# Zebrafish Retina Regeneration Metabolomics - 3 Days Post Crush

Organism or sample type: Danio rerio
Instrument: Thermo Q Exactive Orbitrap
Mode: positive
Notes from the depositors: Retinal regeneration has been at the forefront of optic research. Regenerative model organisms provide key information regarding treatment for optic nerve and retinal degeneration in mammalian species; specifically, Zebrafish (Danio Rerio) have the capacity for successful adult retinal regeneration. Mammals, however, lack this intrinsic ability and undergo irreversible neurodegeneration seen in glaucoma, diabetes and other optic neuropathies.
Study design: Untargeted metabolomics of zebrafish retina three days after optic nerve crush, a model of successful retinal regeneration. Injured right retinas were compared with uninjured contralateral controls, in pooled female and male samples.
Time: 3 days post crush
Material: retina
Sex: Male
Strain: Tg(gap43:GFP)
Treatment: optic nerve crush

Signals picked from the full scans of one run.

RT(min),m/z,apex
2.03,124.897,4.5e5
2.03,236.111,3.7e5
2.03,338.178,2.3e5
2.03,146.063,2.0e5
2.03,235.114,1.7e5
2.05,126.895,4.6e5
2.05,192.133,3.0e5
2.05,150.058,2.9e5
2.05,174.058,2.7e5
2.05,189.039,1.2e5
2.07,335.147,1.2e5
2.09,348.210,1.9e6
2.09,174.149,1.1e6
2.09,336.144,1.5e5
2.12,157.035,2.1e6
2.14,149.117,4.4e5
2.14,289.157,3.5e5
2.14,146.081,3.1e5
2.14,245.186,2.4e5
2.14,287.158,2.3e5
2.17,136.022,1.1e6
2.19,360.238,2.2e5
2.19,222.098,2.0e5
2.21,154.097,2.3e5
2.21,287.158,1.9e5
2.21,220.111,1.5e5
2.23,113.060,2.3e5
2.24,172.133,5.9e5
2.26,132.066,1.7e5
2.26,124.097,1.2e5
2.28,86.097,6.1e5
2.28,149.117,5.1e5
2.28,114.055,4.7e5
2.30,139.050,6.2e5
2.30,186.103,1.7e5
2.30,228.104,1.4e5
2.31,152.138,2.1e5
2.31,186.160,1.4e5
2.31,346.006,1.3e5
2.31,281.106,1.3e5
2.33,219.195,4.4e5
2.33,324.091,2.3e5
2.33,346.073,1.6e5
2.35,246.114,1.7e6
2.35,202.107,1.2e6
2.35,149.117,6.2e5
2.35,136.059,6.0e5
2.35,245.118,4.3e5
2.35,258.074,3.2e5
2.35,221.115,2.2e5
2.35,287.141,1.9e5
2.35,165.112,1.9e5
2.35,134.081,1.4e5
2.35,125.071,1.3e5
2.37,124.087,2.7e6
2.37,268.096,4.2e5
2.37,147.047,3.5e5
2.38,100.076,2.6e6
2.38,136.059,5.9e5
2.38,184.097,3.8e5
2.38,90.055,3.5e5
2.38,143.081,3.3e5
2.38,212.143,2.0e5
2.38,98.024,1.8e5
2.38,282.221,1.2e5
2.40,220.123,3.7e5
2.40,483.192,1.5e5
2.42,147.092,2.6e6
2.42,164.074,2.3e6
2.42,119.086,1.4e6
2.42,178.134,6.1e5
2.42,91.055,5.4e5
2.42,104.053,2.6e5
2.42,284.295,1.5e5
2.42,461.210,1.3e5
2.44,161.107,7.1e5
2.44,220.113,3.9e5
2.44,103.076,3.5e5
2.44,210.079,1.9e5
2.44,228.196,1.6e5
2.44,287.142,1.5e5
2.44,138.086,1.4e5
2.45,200.107,1.6e5
2.47,170.096,4.3e5
2.47,173.081,4.3e5
2.47,213.185,2.1e5
2.47,125.090,2.0e5
2.47,219.113,1.8e5
2.47,152.128,1.8e5
2.49,136.022,1.2e6
2.49,123.092,5.1e5
2.49,355.172,4.8e5
2.49,202.180,3.7e5
2.49,264.082,3.2e5
2.49,220.122,2.4e5
2.49,158.044,2.1e5
2.49,206.067,1.7e5
2.49,345.034,1.7e5
2.49,124.097,1.5e5
2.49,292.229,1.2e5
2.51,268.096,6.5e5
2.51,149.117,6.4e5
2.51,117.091,6.0e5
2.51,187.123,2.4e5
2.51,236.222,1.5e5
2.52,290.086,2.5e5
2.52,260.020,1.8e5
2.54,356.118,5.2e5
2.54,123.964,3.8e5
2.54,119.035,1.5e5
2.54,337.111,1.2e5
2.56,106.087,2.7e5
2.56,136.105,2.6e5
2.56,122.099,2.5e5
2.56,162.102,1.8e5
2.58,226.216,1.3e5
2.59,103.956,8.1e5
2.59,163.133,5.1e5
2.59,175.123,2.1e5
2.59,73.029,1.4e5
2.61,148.095,2.8e5
2.61,338.107,2.3e5
2.61,119.035,2.2e5
2.61,378.138,2.0e5
2.61,176.118,1.2e5
2.63,222.170,1.6e6
2.63,132.102,6.5e5
2.63,147.102,3.0e5
2.63,316.238,1.7e5
2.63,131.962,1.5e5
2.65,283.122,7.3e5
2.65,149.117,7.0e5
2.65,319.284,3.3e5
2.65,158.096,2.5e5
2.65,273.097,1.7e5
2.65,151.112,1.5e5
2.65,159.092,1.4e5
2.65,155.143,1.3e5
2.66,156.138,2.5e6
2.66,124.103,2.9e5
2.66,193.143,2.6e5
2.66,239.128,2.3e5
2.66,105.070,1.4e5
2.68,311.114,9.7e5
2.68,272.185,5.2e5
2.68,134.096,2.2e5
2.68,174.022,1.5e5
2.68,268.130,1.4e5
2.68,178.123,1.3e5
2.68,296.096,1.3e5
2.68,212.176,1.2e5
2.70,172.144,7.7e5
2.70,163.133,6.1e5
2.70,136.065,2.9e5
2.70,355.121,2.4e5
2.70,333.300,2.1e5
2.70,223.173,2.1e5
2.70,430.139,1.8e5
2.70,289.157,1.7e5
2.70,178.035,1.6e5
2.71,294.100,2.8e6
2.71,268.096,1.1e6
2.71,109.101,1.3e5
2.71,280.162,1.2e5
2.73,257.113,5.0e5
2.73,332.331,2.7e5
2.73,360.362,2.6e5
2.73,206.147,1.8e5
2.73,138.066,1.7e5
2.73,276.261,1.5e5
2.73,382.440,1.3e5
2.75,109.084,4.4e5
2.75,184.170,3.4e5
2.75,102.055,2.1e5
2.75,157.122,1.6e5
2.77,268.111,1.1e6
2.77,114.128,6.1e5
2.77,173.081,4.4e5
2.77,244.191,4.1e5
2.77,282.156,3.2e5
2.78,293.104,8.0e5
2.78,270.111,7.3e5
2.78,199.169,6.6e5
2.78,137.059,5.3e5
2.78,110.035,2.0e5
2.78,179.162,1.6e5
2.78,268.120,1.6e5
2.78,124.097,1.5e5
2.78,268.057,1.4e5
2.80,149.117,6.2e5
2.80,170.129,4.8e5
2.80,137.028,2.5e5
2.80,237.123,1.6e5
2.80,133.079,1.4e5
2.80,185.154,1.3e5
2.80,80.050,1.2e5
2.82,268.116,3.0e5
2.82,149.977,2.1e5
2.82,131.107,2.0e5
2.82,86.061,1.9e5
